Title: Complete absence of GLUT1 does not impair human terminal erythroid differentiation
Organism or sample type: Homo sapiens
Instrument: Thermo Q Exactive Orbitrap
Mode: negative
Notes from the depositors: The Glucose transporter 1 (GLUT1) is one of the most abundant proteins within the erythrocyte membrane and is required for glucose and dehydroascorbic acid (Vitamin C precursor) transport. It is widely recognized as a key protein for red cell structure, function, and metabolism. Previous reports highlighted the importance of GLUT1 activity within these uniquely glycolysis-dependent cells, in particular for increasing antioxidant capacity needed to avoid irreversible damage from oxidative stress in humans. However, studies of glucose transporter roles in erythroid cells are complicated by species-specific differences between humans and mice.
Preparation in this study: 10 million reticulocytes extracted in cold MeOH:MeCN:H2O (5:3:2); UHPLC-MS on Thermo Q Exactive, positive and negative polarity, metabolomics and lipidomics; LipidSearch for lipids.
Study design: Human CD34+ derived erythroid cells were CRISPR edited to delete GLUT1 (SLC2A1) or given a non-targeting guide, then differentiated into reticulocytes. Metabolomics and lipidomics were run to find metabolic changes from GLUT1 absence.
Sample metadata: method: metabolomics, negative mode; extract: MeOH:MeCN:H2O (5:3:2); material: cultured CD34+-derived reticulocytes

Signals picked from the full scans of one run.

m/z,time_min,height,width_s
273.0749,3.45,5.8e3,4
203.0736,3.45,5.8e3,7
391.2910,3.45,5.0e3,3
236.0957,3.46,7.5e3,26
144.0441,3.46,7.4e3,11
369.2676,3.46,7.2e3,4
127.0749,3.46,6.2e3,5
514.3583,3.47,8.3e3,3
132.9220,3.47,6.1e3,3
68.9941,3.47,1.7e4,38
309.1739,3.47,1.6e4,13
914.7813,3.47,1.1e4,2
161.0443,3.47,9.1e3,27
764.5549,3.47,5.7e3,4
319.2407,3.48,5.4e4,2
445.3716,3.48,5.3e4,3
757.6561,3.48,4.4e4,3
341.2226,3.48,2.3e4,3
523.3483,3.48,1.6e4,3
298.1559,3.48,1.3e4,11
357.1962,3.48,1.3e4,2
142.9235,3.48,1.3e4,11
321.2373,3.48,1.3e4,3
499.0895,3.48,1.0e4,13
313.1645,3.48,1.0e4,18
141.9224,3.48,1.0e4,5
227.0918,3.48,9.6e3,16
273.1343,3.48,9.5e3,29
103.0384,3.48,9.5e3,20
700.9827,3.48,9.0e3,4
99.0435,3.48,8.6e3,30
267.1433,3.48,8.0e3,36
381.2404,3.48,7.9e3,2
748.5647,3.48,6.5e3,6
125.0592,3.48,5.9e3,2
589.4682,3.48,4.4e4,3
351.2512,3.48,2.9e4,3
367.2249,3.48,1.4e4,3
876.5045,3.48,9.6e3,8
337.2054,3.48,6.9e3,4
287.9939,3.49,2.7e4,21
266.1512,3.49,2.2e4,42
125.8985,3.49,2.0e4,9
925.8441,3.49,1.8e4,3
158.9106,3.49,1.6e4,34
160.9101,3.49,1.5e4,43
721.1469,3.49,1.0e4,8
122.0313,3.49,9.4e3,3
327.1800,3.49,9.2e3,16
175.0420,3.49,8.5e3,8
159.0286,3.49,8.4e3,11
822.6487,3.49,8.1e3,4
401.1403,3.49,7.9e3,3
161.0262,3.49,7.2e3,3
154.9642,3.49,6.9e3,4
119.9314,3.49,6.7e3,2
645.1295,3.49,6.2e3,3
141.0906,3.49,6.2e3,10
279.1631,3.50,9.1e3,20
692.9726,3.50,1.1e4,6
279.2328,3.50,6.3e3,2
299.1491,3.50,6.2e3,5
179.9878,3.51,7.1e3,11
309.2796,3.52,4.0e4,3
110.9742,3.52,1.8e4,44
68.9941,3.52,1.5e4,8
119.9454,3.52,1.3e4,19
140.9848,3.52,1.2e4,20
221.0810,3.52,9.3e3,8
259.1183,3.52,7.2e3,12
297.1526,3.52,5.6e4,19
180.0325,3.52,3.1e4,43
293.1793,3.52,2.8e4,46
136.8972,3.52,2.3e4,7
133.9903,3.52,1.7e4,8
340.2029,3.52,1.5e4,6
102.0180,3.52,1.5e4,5
126.9344,3.52,1.2e4,33
163.0420,3.52,1.0e4,15
515.2811,3.52,8.8e3,5
166.0133,3.52,8.6e3,21
146.9646,3.52,7.6e3,14
142.9427,3.52,7.2e3,4
181.0244,3.52,5.9e3,3
98.9703,3.52,5.4e3,2
130.9427,3.53,8.6e3,8
357.1223,3.53,8.2e3,7
423.0739,3.53,8.0e3,6
161.0442,3.53,7.2e3,2
682.5493,3.53,6.9e3,3
100.0024,3.53,5.8e3,6
112.0024,3.54,6.7e3,3
763.5109,3.55,7.4e3,3
144.0652,3.55,6.3e3,2
219.0867,3.55,6.1e3,5
823.5715,3.55,6.1e3,4
112.9977,3.55,6.0e3,3
152.0010,3.55,5.9e3,2
136.8618,3.55,3.2e4,19
393.2958,3.55,1.3e4,14
195.0441,3.55,9.0e3,5
745.1375,3.55,8.1e3,3
79.9558,3.55,7.8e3,25
371.1376,3.55,6.3e3,3
144.0440,3.55,6.0e3,3
125.8985,3.56,3.1e4,6
754.5021,3.56,6.6e3,2
615.3600,3.56,5.9e3,3
205.0529,3.57,9.1e3,5
468.2882,3.57,8.0e3,4
164.0341,3.57,6.6e3,2
212.9984,3.57,1.2e4,55
112.0136,3.57,6.2e3,2
583.3775,3.58,1.2e4,2
331.2839,3.59,7.3e3,2
257.9386,3.59,2.0e4,6
153.8672,3.59,1.6e4,3
169.0647,3.59,8.8e3,16
383.3164,3.59,7.4e3,4
218.8515,3.59,6.6e3,3
127.8958,3.60,1.8e4,11
475.3902,3.61,1.8e4,7
678.4531,3.61,9.3e3,3
401.1402,3.61,9.0e3,5
731.4358,3.61,1.1e4,3
399.2510,3.62,9.1e3,4
425.1848,3.64,4.9e4,7
114.9477,3.64,4.1e4,26
125.8986,3.64,3.9e4,5
961.6039,3.64,3.2e4,2
150.9875,3.64,2.0e4,7
755.5277,3.64,1.9e4,5
656.4586,3.64,1.5e4,9
150.0005,3.64,1.4e4,5
257.2391,3.64,1.3e4,7
271.1184,3.64,1.1e4,2
404.3278,3.64,1.1e4,4
135.9436,3.64,9.3e3,5
913.5827,3.65,5.0e4,2
444.2442,3.65,4.8e4,7
366.2206,3.65,4.5e4,7
299.0985,3.65,2.9e4,15
269.2484,3.65,2.8e4,10
161.0991,3.65,2.3e4,6
157.0493,3.65,2.2e4,10
353.1992,3.65,1.9e4,7
248.0795,3.65,1.9e4,6
155.0701,3.65,1.6e4,11
369.3004,3.65,1.6e4,3
275.1681,3.65,1.6e4,7
347.0931,3.65,1.4e4,2
227.1646,3.65,1.1e4,5
170.0447,3.65,1.1e4,5
534.3537,3.65,5.0e4,7
821.6457,3.65,3.2e4,4
409.3106,3.65,2.3e4,2
297.2431,3.65,2.1e4,9
585.5278,3.65,2.0e4,5
113.0592,3.65,1.4e4,15
255.0876,3.65,1.4e4,5
118.8981,3.65,1.1e4,6
221.0662,3.66,2.4e4,14
451.2909,3.66,1.9e4,6
311.1169,3.66,1.8e4,6
177.0578,3.66,1.2e4,2
169.0858,3.66,1.8e4,10
240.0811,3.66,1.5e4,6
160.9419,3.66,1.4e4,22
103.0385,3.66,1.2e4,2
571.1109,3.66,1.1e4,22
719.1490,3.67,3.0e4,4
497.0924,3.67,1.7e4,10
371.1378,3.67,1.5e4,4
653.4585,3.68,5.5e4,10
407.2650,3.68,5.4e4,6
692.4712,3.68,4.8e4,4
672.4528,3.68,4.3e4,3
785.6694,3.68,3.7e4,6
397.2539,3.68,3.1e4,9
696.4545,3.68,2.6e4,3
786.5049,3.68,2.4e4,4
789.5248,3.68,2.2e4,2
343.2670,3.68,2.0e4,6
199.1330,3.68,2.0e4,5
515.2813,3.68,2.0e4,4
678.4532,3.68,1.9e4,4
753.5520,3.68,1.6e4,5
395.3890,3.68,1.5e4,4
426.1867,3.68,1.5e4,5
285.0828,3.68,5.5e4,7
580.3594,3.68,4.7e4,6
762.5086,3.68,4.4e4,6
569.3280,3.68,4.3e4,9
108.9004,3.68,3.8e4,9
100.9660,3.68,3.6e4,39
705.9805,3.68,3.4e4,5
421.1478,3.68,3.0e4,6
718.4864,3.68,2.9e4,3
454.2729,3.68,2.8e4,3
597.3674,3.68,2.6e4,4
175.0785,3.68,2.5e4,8
643.5761,3.68,2.3e4,7
253.0929,3.68,1.9e4,5
425.3634,3.68,1.8e4,3
840.5309,3.68,1.7e4,6
250.1444,3.68,1.6e4,6
331.2838,3.68,1.6e4,4
395.2386,3.68,1.5e4,4
486.2724,3.68,1.5e4,11
823.6456,3.68,1.4e4,6
877.5086,3.68,1.3e4,4
177.0941,3.68,1.3e4,7
561.4367,3.68,1.2e4,5
215.0506,3.69,5.5e4,9
329.2878,3.69,5.4e4,8
171.0471,3.69,4.3e4,12
411.1692,3.69,4.0e4,8
110.8974,3.69,3.2e4,9
513.3570,3.69,2.8e4,13
168.9982,3.69,2.6e4,14
185.1536,3.69,2.5e4,9
207.1050,3.69,2.3e4,6
213.1488,3.69,2.2e4,7
403.2881,3.69,2.2e4,4
315.0750,3.69,2.0e4,11
97.0642,3.69,1.9e4,5
243.1597,3.69,1.9e4,8
363.1849,3.69,1.7e4,6
169.0147,3.69,1.6e4,5
127.0749,3.69,1.6e4,7
137.9852,3.69,1.6e4,8
241.1077,3.69,1.4e4,2
278.1839,3.69,1.3e4,3
138.0182,3.69,5.2e4,52
221.0812,3.69,2.0e4,6
112.9977,3.69,1.5e4,3
770.5712,3.69,1.5e4,4
714.5085,3.70,5.4e4,5
776.5542,3.70,5.1e4,4
705.4791,3.70,4.9e4,3
241.2167,3.70,4.9e4,11
709.4620,3.70,3.1e4,5
754.5756,3.70,3.0e4,4
693.4752,3.70,2.8e4,5
673.9642,3.70,2.5e4,5
780.5186,3.70,2.4e4,4
786.6725,3.70,2.4e4,4
735.5218,3.70,2.2e4,4
876.5056,3.70,2.2e4,4
200.9854,3.70,2.1e4,7
694.4664,3.70,1.9e4,7
487.2676,3.70,1.8e4,8
763.5105,3.70,1.7e4,7
214.8586,3.70,1.7e4,3
213.0761,3.70,1.4e4,8
790.5396,3.71,5.7e4,4
816.5284,3.71,4.9e4,8
143.0700,3.71,4.9e4,12
671.4464,3.71,4.3e4,5
850.4675,3.71,3.9e4,4
816.4481,3.71,3.8e4,4
772.5287,3.71,3.3e4,4
746.5130,3.71,2.8e4,3
736.5269,3.71,2.7e4,3
269.2119,3.71,2.6e4,14
788.5185,3.71,2.6e4,7
695.4664,3.71,2.2e4,5
734.5535,3.71,2.0e4,4
547.4211,3.71,1.9e4,5
219.0868,3.71,1.5e4,3
142.9235,3.71,5.7e4,3
161.9343,3.71,5.5e4,2
288.0723,3.71,5.2e4,5
114.0181,3.71,4.2e4,9
189.0578,3.71,4.0e4,5
850.5591,3.71,3.7e4,2
762.5630,3.71,3.7e4,3
240.0762,3.71,3.1e4,16
71.0122,3.71,3.0e4,19
782.4970,3.71,2.9e4,3
225.0246,3.71,2.7e4,9
273.1342,3.71,2.5e4,5
314.0775,3.71,2.5e4,10
847.5818,3.71,2.4e4,5
257.1028,3.71,2.4e4,6
144.0652,3.71,2.4e4,3
736.4914,3.71,2.4e4,6
173.0628,3.71,2.2e4,10
166.0430,3.71,2.2e4,10
842.4637,3.71,1.9e4,4
170.0811,3.71,1.8e4,4
139.0135,3.71,1.7e4,6
287.1134,3.71,1.6e4,5
311.2954,3.71,1.5e4,4
271.1186,3.71,1.5e4,3
184.0605,3.71,1.4e4,3
864.5752,3.72,4.6e4,3
796.5123,3.72,4.1e4,3
788.5463,3.72,4.0e4,2
860.5438,3.72,3.7e4,2
778.5606,3.72,3.5e4,4
866.4650,3.72,3.4e4,3
205.0530,3.72,3.2e4,3
910.4529,3.72,3.1e4,2
786.5306,3.72,2.9e4,2
151.0388,3.72,2.9e4,6
167.0365,3.72,2.7e4,12
259.1184,3.72,2.6e4,7
95.0235,3.72,2.5e4,13
130.0495,3.72,2.4e4,6
784.5125,3.72,2.4e4,2
177.0578,3.72,2.3e4,5
558.3325,3.72,2.3e4,9
203.0736,3.72,2.3e4,7
305.0323,3.72,2.3e4,2
856.6069,3.72,2.2e4,3
830.4970,3.72,2.1e4,2
315.1812,3.72,2.0e4,3
468.1355,3.72,1.9e4,2
158.0810,3.72,1.9e4,8
102.0180,3.72,1.9e4,5
760.5130,3.72,1.8e4,2
87.0184,3.72,1.7e4,4
720.5375,3.72,1.7e4,2
164.0341,3.72,1.4e4,7
733.5502,3.72,4.3e4,4
245.1026,3.72,4.1e4,5
240.0581,3.72,4.1e4,12
231.0868,3.72,4.1e4,4
824.5422,3.72,2.9e4,3
231.1232,3.72,2.3e4,3
168.0325,3.72,2.0e4,2
202.0461,3.72,1.9e4,2
273.0979,3.72,1.6e4,2
582.3773,3.73,5.2e4,4
201.0759,3.73,5.0e4,4
187.0601,3.73,4.4e4,3
175.0421,3.73,4.1e4,3
470.1511,3.73,3.5e4,2
163.0420,3.73,3.3e4,4
159.0399,3.73,2.8e4,2
379.0820,3.73,2.8e4,2
229.0712,3.73,2.6e4,2
74.9891,3.73,2.5e4,10
229.1075,3.73,2.5e4,4
156.0654,3.73,2.4e4,10
189.0758,3.73,2.2e4,4
213.1852,3.73,2.2e4,14
199.0966,3.73,2.1e4,11
257.1391,3.73,1.9e4,8
243.1233,3.73,1.8e4,8
114.0545,3.73,1.8e4,4
85.0279,3.74,5.5e4,4
341.1088,3.74,4.8e4,2
170.0447,3.74,4.6e4,3
224.0267,3.74,4.1e4,10
832.5106,3.74,3.6e4,3
98.0231,3.74,3.5e4,6
171.0651,3.74,3.3e4,6
153.8673,3.74,2.6e4,2
175.0600,3.74,2.5e4,5
179.0371,3.74,2.3e4,2
118.0283,3.74,2.2e4,5
759.5660,3.74,2.1e4,4
404.1045,3.74,2.0e4,2
103.0385,3.74,2.0e4,4
112.0389,3.74,1.7e4,6
112.0025,3.74,1.5e4,5
278.1840,3.74,1.5e4,6
115.0385,3.74,5.7e4,11
183.0440,3.74,5.5e4,9
201.1124,3.74,4.7e4,3
121.9425,3.74,4.6e4,2
142.9738,3.74,4.4e4,5
166.0392,3.74,4.4e4,10
176.8941,3.74,4.3e4,2
743.1391,3.74,4.2e4,9
241.0560,3.74,4.2e4,10
173.0444,3.74,3.8e4,6
142.0496,3.74,3.5e4,6
104.9523,3.74,3.3e4,2
144.9221,3.74,3.2e4,2
190.0136,3.74,2.9e4,6
162.8412,3.74,2.9e4,2
185.0809,3.74,2.9e4,10
461.1157,3.74,2.7e4,13
159.0286,3.74,2.6e4,6
128.9581,3.74,2.3e4,4
169.0647,3.74,2.3e4,8
96.9205,3.74,2.2e4,3
83.0486,3.74,1.4e4,5
174.0397,3.74,1.4e4,3
122.0314,3.74,1.2e4,7
212.9254,3.75,5.6e4,3
199.1694,3.75,5.3e4,14
88.0388,3.75,5.3e4,6
165.0181,3.75,5.2e4,7
161.0443,3.75,4.6e4,6
185.0597,3.75,4.5e4,8
297.0468,3.75,4.1e4,11
